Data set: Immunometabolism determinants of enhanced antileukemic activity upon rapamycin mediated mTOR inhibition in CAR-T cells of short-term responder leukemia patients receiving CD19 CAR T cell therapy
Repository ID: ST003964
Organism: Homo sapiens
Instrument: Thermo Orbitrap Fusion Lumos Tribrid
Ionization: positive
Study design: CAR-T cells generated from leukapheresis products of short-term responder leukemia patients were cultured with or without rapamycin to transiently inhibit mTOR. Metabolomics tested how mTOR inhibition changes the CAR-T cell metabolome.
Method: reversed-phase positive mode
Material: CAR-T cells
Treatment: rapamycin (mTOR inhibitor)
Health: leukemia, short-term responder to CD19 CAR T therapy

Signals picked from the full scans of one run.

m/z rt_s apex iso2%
356.070 925 1.1e6 -
154.990 925 5.9e5 -
461.361 925 5.0e5 -
284.911 925 5.0e5 -
416.337 925 4.5e5 -
595.137 926 1.1e6 -
197.117 926 1.1e6 -
297.083 926 8.4e5 -
826.595 926 7.3e5 -
552.337 926 6.9e5 -
613.147 926 6.8e5 -
455.264 926 6.1e5 -
508.312 926 6.0e5 -
1146.325 926 5.4e5 -
229.144 926 4.6e5 -
472.400 926 1.0e6 -
481.279 926 5.7e5 -
313.238 926 5.2e5 -
1075.304 927 1.0e6 -
191.107 927 7.8e5 -
205.122 927 7.6e5 -
265.180 927 7.1e5 -
423.237 927 6.5e5 -
339.217 927 6.3e5 -
393.266 927 6.2e5 -
490.338 927 6.2e5 -
474.306 927 5.6e5 -
423.348 927 5.5e5 -
372.274 927 5.4e5 -
342.300 927 5.1e5 -
490.265 927 5.1e5 -
315.253 927 1.2e6 -
225.112 927 1.0e6 -
311.222 927 7.0e5 -
499.289 927 6.1e5 -
302.160 928 7.0e5 -
470.384 928 5.5e5 -
777.233 928 5.3e5 -
110.020 929 1.1e6 -
260.149 929 1.1e6 -
